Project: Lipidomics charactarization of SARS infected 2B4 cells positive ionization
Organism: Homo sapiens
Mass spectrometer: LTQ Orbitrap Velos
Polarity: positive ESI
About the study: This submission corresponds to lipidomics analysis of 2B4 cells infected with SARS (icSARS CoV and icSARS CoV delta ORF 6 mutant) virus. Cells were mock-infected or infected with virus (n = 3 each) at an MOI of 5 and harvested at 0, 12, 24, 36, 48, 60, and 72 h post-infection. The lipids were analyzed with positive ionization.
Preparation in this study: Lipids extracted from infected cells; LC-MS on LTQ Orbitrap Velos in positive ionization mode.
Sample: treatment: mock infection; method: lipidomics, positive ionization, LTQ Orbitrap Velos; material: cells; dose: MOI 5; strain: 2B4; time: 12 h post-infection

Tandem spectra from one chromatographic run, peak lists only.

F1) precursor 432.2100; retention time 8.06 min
119.0405[96.6] 120.0315[62.1] 133.0085[9.7] 135.0117[11.9] 136.0055[8.3] 251.1612[9.6] 252.1465[21.8] 279.0836[40.0] 280.1029[70.8] 308.1109[8.9] 311.2195[16.8] 312.2245[43.2] 320.9102[23.6] 322.9095[15.0] 359.1452[16.8] 413.3262[9.7] 414.2220[100.0] 415.2338[75.4]

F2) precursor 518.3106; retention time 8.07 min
99.0457[8.0] 119.0852[14.0] 175.9752[23.5] 177.9760[13.8] 215.0913[27.1] 221.1517[15.1] 244.0372[100.0] 245.0399[11.4] 246.0374[46.4] 312.0999[8.3] 315.1072[62.9] 338.0093[9.9] 357.1141[14.3] 361.9218[8.7] 420.0765[10.0] 463.2063[7.5] 490.0994[19.7] 508.1111[7.9]

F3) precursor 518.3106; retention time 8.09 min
404.1777[17.4] 424.1147[12.5] 431.2200[21.3] 442.1577[66.2] 455.2181[11.5] 472.2786[18.3] 476.8462[16.6] 477.9123[12.0] 483.2232[47.4] 488.4350[15.0] 499.5060[19.6] 500.2636[100.0] 501.2069[78.0] 502.0223[14.6] 507.1675[16.9] 509.1832[18.9] 510.0325[18.0] 518.3128[25.6]

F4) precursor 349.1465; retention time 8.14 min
233.1339[6.9] 234.1124[14.0] 235.1605[10.5] 247.0755[7.0] 279.1763[7.7] 288.9167[32.1] 293.1242[7.3] 303.1884[14.4] 305.2156[8.4] 306.2043[7.5] 307.1377[6.9] 313.2245[7.8] 317.1596[7.2] 319.2310[9.4] 321.1062[8.2] 331.1355[100.0] 332.1270[15.1] 340.1436[9.5]

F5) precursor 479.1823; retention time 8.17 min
119.0184[28.1] 251.1026[19.0] 279.0882[15.3] 343.0711[19.2] 361.0551[20.0] 365.0598[11.2] 397.0934[19.9] 419.1863[25.0] 433.2823[6.9] 436.4001[19.1] 437.6925[6.3] 443.2911[5.7] 444.1366[6.2] 449.1660[6.7] 461.0730[100.0] 462.0608[46.0] 462.9049[13.2] 470.1324[10.9]

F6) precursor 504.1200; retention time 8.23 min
377.3486[2.0] 385.2219[3.9] 411.1565[2.1] 413.3069[2.1] 421.9760[2.1] 431.2369[14.0] 444.2928[2.6] 458.3509[2.4] 462.8876[2.3] 469.2774[10.9] 474.4475[2.2] 485.2664[7.5] 486.2661[18.3] 487.2316[100.0] 495.0243[3.2] 495.8672[4.1]

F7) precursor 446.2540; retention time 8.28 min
119.1283[5.4] 174.8600[16.8] 279.2049[2.9] 299.1395[3.2] 312.2747[2.8] 335.0780[9.7] 342.0050[5.1] 344.2734[3.0] 386.2204[3.8] 390.1786[3.2] 400.2132[3.9] 410.2812[3.6] 411.1280[7.1] 427.3935[4.3] 428.2183[40.9] 429.2062[44.6] 430.0671[100.0] 437.5242[7.9]

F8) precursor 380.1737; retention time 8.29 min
95.0858[5.2] 107.9668[28.3] 221.1521[6.5] 224.0589[5.8] 233.1507[50.1] 235.1664[46.5] 236.1694[7.8] 265.1777[36.2] 266.1808[7.3] 279.1927[100.0] 280.1960[28.2] 303.2279[9.7] 305.1336[11.3] 309.2034[53.2] 310.2049[14.1] 315.2265[5.4] 344.9776[7.4] 349.2677[5.5]

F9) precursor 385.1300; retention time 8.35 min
165.0884[74.0] 166.0805[6.9] 166.0928[32.2] 173.0807[3.6] 202.9622[43.1] 209.1147[9.8] 210.1191[6.2] 220.9725[100.0] 247.1667[3.1] 248.1699[6.3] 249.1479[2.9] 263.0448[3.8] 269.1721[18.1] 270.1754[28.5] 271.1784[2.9] 314.2025[3.9] 338.2374[4.9] 367.2149[3.8]

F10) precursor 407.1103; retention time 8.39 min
198.9646[26.2] 242.9543[58.6] 281.0428[6.7] 325.0325[100.0] 407.1108[65.5]

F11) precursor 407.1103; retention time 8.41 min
133.1019[2.3] 242.9872[4.3] 259.1742[3.5] 293.1290[4.5] 325.0217[100.0] 337.0244[5.3] 347.2350[3.3] 351.2925[4.1] 361.2520[5.8] 363.1538[3.4] 366.0836[4.9] 371.1931[5.9] 375.1283[2.3] 377.2905[3.7] 379.2813[3.7] 389.1463[61.8] 390.1971[13.6] 398.2620[6.2]

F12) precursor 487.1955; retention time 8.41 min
119.0855[100.0] 133.0649[2.6] 221.1512[2.9] 233.1508[4.0] 487.1931[3.4]
